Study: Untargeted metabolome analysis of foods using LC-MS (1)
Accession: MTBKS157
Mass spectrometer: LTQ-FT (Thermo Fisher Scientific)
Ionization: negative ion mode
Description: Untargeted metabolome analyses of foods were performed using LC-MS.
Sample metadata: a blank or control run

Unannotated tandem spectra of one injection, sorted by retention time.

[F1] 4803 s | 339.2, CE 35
s > 40 % at m/z 321.2.
m 10–40 % at m/z 183.0 / 323.3.
w ≤ 10 % at m/z 184.1 / 197.3 / 271.3 / 277.5 / 285.1 / 293.1 / 294.6 / 295.3 / 305.5 / 321.9 / 339.4.

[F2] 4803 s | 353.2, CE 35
s > 40 % at m/z 335.4.
m 10–40 % at m/z 259.2 / 309.3 / 337.4.
w ≤ 10 % at m/z 141.8 / 171.3 / 173.1 / 183.1 / 191.2 / 199.0 / 227.2 / 241.3 / 267.3 / 284.8 / 307.0 / 310.4 / 316.0 / 317.1 / 336.3.

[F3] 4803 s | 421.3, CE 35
s > 40 % at m/z 357.5 / 403.3.
m 10–40 % at m/z 223.1 / 227.5 / 325.2 / 339.2 / 348.5 / 359.1 / 375.1 / 377.4 / 385.1 / 386.0 / 404.5.
w ≤ 10 % at m/z 226.0 / 232.4 / 271.3 / 273.0 / 274.9 / 341.3 / 376.1 / 405.7 / 420.9.

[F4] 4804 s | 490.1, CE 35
s > 40 % at m/z 454.3.
w ≤ 10 % at m/z 246.2 / 286.4 / 337.1 / 340.4 / 343.0 / 348.3 / 402.1 / 423.1 / 426.3 / 428.1 / 444.2 / 445.4 / 446.2 / 447.0 / 448.2 / 451.1 / 452.3 / 455.3 / 472.3 / 474.6 / 475.4.

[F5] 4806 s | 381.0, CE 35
s > 40 % at m/z 118.9 / 169.0 / 231.0 / 281.1 / 313.1 / 318.3 / 363.3 / 381.1.
m 10–40 % at m/z 238.8 / 273.4 / 285.3 / 311.1 / 312.1 / 323.4 / 335.3 / 337.1 / 339.7 / 345.3 / 346.1 / 350.1 / 362.2 / 363.9.

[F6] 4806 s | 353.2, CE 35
s > 40 % at m/z 335.3.
m 10–40 % at m/z 337.4.
w ≤ 10 % at m/z 179.3 / 181.1 / 183.1 / 199.1 / 200.9 / 241.3 / 243.0 / 257.4 / 259.3 / 277.2 / 285.2 / 293.1 / 307.0 / 309.2 / 311.3 / 317.0 / 324.8 / 333.2 / 336.6 / 353.1.

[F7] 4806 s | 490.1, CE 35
s > 40 % at m/z 454.3.
m 10–40 % at m/z 444.0 / 472.1.
w ≤ 10 % at m/z 146.8 / 221.8 / 236.0 / 243.1 / 283.3 / 346.2 / 347.9 / 418.6 / 423.1 / 434.3 / 445.8 / 452.2 / 455.4 / 473.1.

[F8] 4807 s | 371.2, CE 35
s > 40 % at m/z 353.3.
w ≤ 10 % at m/z 166.9 / 185.2 / 187.0 / 213.3 / 255.6 / 267.2 / 269.1 / 271.3 / 285.2 / 311.1 / 325.3 / 327.2 / 329.5 / 332.7 / 335.4 / 339.2 / 340.9 / 343.4 / 354.4 / 355.5 / 356.5.

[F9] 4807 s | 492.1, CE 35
s > 40 % at m/z 454.3 / 456.3.
m 10–40 % at m/z 455.6.
w ≤ 10 % at m/z 293.2 / 300.4 / 335.7 / 345.2 / 385.3 / 399.6 / 403.4 / 412.0 / 435.1 / 445.1 / 446.4 / 448.0 / 448.9 / 457.2 / 468.7 / 473.5 / 474.3 / 475.8 / 477.2.

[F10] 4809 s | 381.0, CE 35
s > 40 % at m/z 119.0 / 169.0 / 363.3 / 381.1.
m 10–40 % at m/z 170.1 / 231.0 / 270.2 / 293.2 / 313.4 / 318.4 / 334.1 / 336.1 / 337.2 / 339.3 / 345.2 / 348.0 / 352.5 / 361.2 / 365.3.
w ≤ 10 % at m/z 283.3 / 287.1 / 331.2.

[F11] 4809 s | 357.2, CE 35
s > 40 % at m/z 339.3.
m 10–40 % at m/z 341.3.
w ≤ 10 % at m/z 201.1 / 209.2 / 215.2 / 229.3 / 243.1 / 255.2 / 257.2 / 259.2 / 269.3 / 271.4 / 272.9 / 285.2 / 299.3 / 311.3 / 313.3 / 315.4 / 321.2 / 322.2 / 323.3 / 340.5.

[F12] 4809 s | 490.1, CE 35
s > 40 % at m/z 454.3.
w ≤ 10 % at m/z 394.0 / 414.9 / 433.9 / 443.3 / 444.1 / 445.4 / 446.3 / 452.4 / 455.4 / 472.0.

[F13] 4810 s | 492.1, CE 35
s > 40 % at m/z 456.3.
m 10–40 % at m/z 454.2 / 455.4.
w ≤ 10 % at m/z 267.0 / 344.4 / 345.0 / 385.2 / 401.9 / 407.1 / 433.6 / 445.3 / 446.4 / 457.1 / 473.1 / 474.2.

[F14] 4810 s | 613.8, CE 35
s > 40 % at m/z 262.6 / 271.1 / 378.4 / 384.2 / 409.6 / 460.9 / 462.2 / 491.1 / 502.9 / 518.2 / 566.7 / 567.4 / 568.2 / 569.7 / 570.6 / 576.0 / 591.8 / 594.9 / 596.0.
m 10–40 % at m/z 525.3 / 559.4 / 592.9.

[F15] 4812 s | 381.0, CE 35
s > 40 % at m/z 119.0 / 169.0 / 231.1 / 337.5 / 363.2 / 381.2.
m 10–40 % at m/z 181.0 / 197.0 / 237.1 / 287.4 / 309.5 / 319.3 / 321.0 / 335.1 / 336.1 / 339.4 / 345.2 / 362.4.
w ≤ 10 % at m/z 138.9 / 255.0 / 334.3 / 365.5.

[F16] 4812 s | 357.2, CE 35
s > 40 % at m/z 339.3.
m 10–40 % at m/z 323.3 / 341.3.
w ≤ 10 % at m/z 185.1 / 227.2 / 229.2 / 231.0 / 243.2 / 257.2 / 259.4 / 271.3 / 273.4 / 283.3 / 285.0 / 295.4 / 297.4 / 299.1 / 311.1 / 313.3 / 321.2 / 322.2 / 340.5.

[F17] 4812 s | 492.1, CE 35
s > 40 % at m/z 454.2 / 456.3.
m 10–40 % at m/z 455.4.
w ≤ 10 % at m/z 285.2 / 297.1 / 319.0 / 345.4 / 416.3 / 445.5 / 446.3 / 448.2 / 457.4 / 464.3 / 472.3 / 473.4 / 474.2.

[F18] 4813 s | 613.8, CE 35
s > 40 % at m/z 457.5 / 516.9 / 567.1 / 567.8 / 569.0 / 577.6 / 595.2.
m 10–40 % at m/z 230.3 / 261.2 / 283.1 / 293.6 / 330.3 / 343.2 / 361.2 / 423.1 / 513.3 / 534.2 / 535.7 / 569.8 / 578.2 / 596.3 / 604.0.

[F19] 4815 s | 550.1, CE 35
s > 40 % at m/z 219.9 / 454.1.
m 10–40 % at m/z 201.8 / 514.3.
w ≤ 10 % at m/z 166.9 / 217.9 / 244.1 / 341.3 / 375.5 / 452.3 / 463.4 / 504.1 / 505.1 / 506.1 / 512.1 / 513.4 / 526.8 / 531.5 / 532.2 / 535.3 / 541.3 / 547.1.

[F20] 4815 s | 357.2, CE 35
s > 40 % at m/z 339.3.
m 10–40 % at m/z 323.3 / 341.2.
w ≤ 10 % at m/z 229.3 / 241.2 / 243.1 / 257.2 / 263.1 / 269.3 / 271.3 / 285.3 / 287.2 / 297.3 / 299.2 / 301.3 / 311.2 / 313.2 / 315.2 / 320.7 / 321.3 / 337.2 / 338.1.

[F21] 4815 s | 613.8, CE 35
s > 40 % at m/z 431.1 / 479.0 / 517.2 / 543.1 / 567.0 / 568.1 / 570.1 / 577.7 / 595.2.
m 10–40 % at m/z 279.2 / 367.7 / 480.0 / 515.4 / 524.4 / 537.5 / 545.3 / 560.2 / 569.2 / 575.1 / 591.2 / 596.3 / 612.0.

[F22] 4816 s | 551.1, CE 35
s > 40 % at m/z 219.8 / 454.3 / 455.3.
m 10–40 % at m/z 202.0 / 220.8 / 514.3 / 515.2.
w ≤ 10 % at m/z 202.9 / 251.9 / 279.1 / 315.0 / 452.5 / 456.8 / 478.7 / 504.8 / 522.5 / 524.1 / 529.6 / 531.4 / 532.4 / 533.4 / 542.0.

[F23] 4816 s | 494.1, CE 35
s > 40 % at m/z 456.2 / 458.3.
m 10–40 % at m/z 457.3 / 475.2 / 476.5.
w ≤ 10 % at m/z 205.0 / 240.9 / 261.9 / 273.3 / 282.7 / 357.3 / 380.2 / 398.0 / 403.8 / 414.0 / 420.2 / 447.6 / 449.6 / 450.4 / 455.2 / 477.3 / 479.4.

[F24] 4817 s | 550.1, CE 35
s > 40 % at m/z 219.9 / 454.2.
m 10–40 % at m/z 201.9 / 514.4.
w ≤ 10 % at m/z 166.8 / 248.0 / 325.0 / 376.3 / 432.3 / 458.2 / 489.2 / 496.1 / 503.1 / 504.4 / 506.0 / 506.6 / 512.6 / 519.1 / 521.5 / 531.2 / 532.1 / 540.7.

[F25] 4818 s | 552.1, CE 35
s > 40 % at m/z 221.9 / 456.4 / 515.8.
m 10–40 % at m/z 203.9 / 219.9 / 220.8 / 454.3 / 455.3 / 506.2 / 514.1 / 516.5.
w ≤ 10 % at m/z 434.8 / 472.7 / 492.4 / 493.6 / 505.3 / 507.1 / 508.9 / 528.6 / 533.2 / 534.2 / 537.3.

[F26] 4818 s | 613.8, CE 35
s > 40 % at m/z 447.1 / 567.2 / 569.5 / 577.0 / 595.3.
m 10–40 % at m/z 368.2 / 399.1 / 442.0 / 499.2 / 517.5 / 518.2 / 545.3 / 550.0 / 551.3 / 554.9 / 578.3 / 585.1 / 590.4 / 592.9 / 596.5 / 605.3 / 607.8.

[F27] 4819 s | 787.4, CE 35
s > 40 % at m/z 456.2.
m 10–40 % at m/z 457.3 / 699.5 / 741.2.
w ≤ 10 % at m/z 394.9 / 419.3 / 420.7 / 437.5 / 442.3 / 454.2 / 455.3 / 465.2 / 617.0 / 629.0 / 652.0 / 674.7 / 700.3 / 748.6 / 749.5 / 750.7 / 756.3 / 769.0.

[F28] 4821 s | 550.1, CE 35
s > 40 % at m/z 219.9 / 454.3.
m 10–40 % at m/z 201.7 / 514.2.
w ≤ 10 % at m/z 167.0 / 177.6 / 218.8 / 244.9 / 279.9 / 300.0 / 460.3 / 466.5 / 477.7 / 486.3 / 488.7 / 496.8 / 503.8 / 506.8 / 520.0 / 531.7 / 532.4 / 535.4.

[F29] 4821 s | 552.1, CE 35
s > 40 % at m/z 221.9 / 456.3.
m 10–40 % at m/z 203.8 / 220.0 / 454.2 / 455.4 / 514.2 / 516.4.
w ≤ 10 % at m/z 201.8 / 220.9 / 223.3 / 435.1 / 437.6 / 461.4 / 489.3 / 505.5 / 506.4 / 507.5 / 515.6 / 523.1 / 534.3 / 543.0.

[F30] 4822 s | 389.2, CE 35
s > 40 % at m/z 371.2.
m 10–40 % at m/z 205.1 / 219.1 / 345.3 / 353.3 / 372.3 / 373.4.
w ≤ 10 % at m/z 118.9 / 159.1 / 160.8 / 191.1 / 271.2 / 275.2 / 291.4 / 295.3 / 301.8 / 315.3 / 327.5 / 343.1 / 357.3 / 365.0 / 380.0.
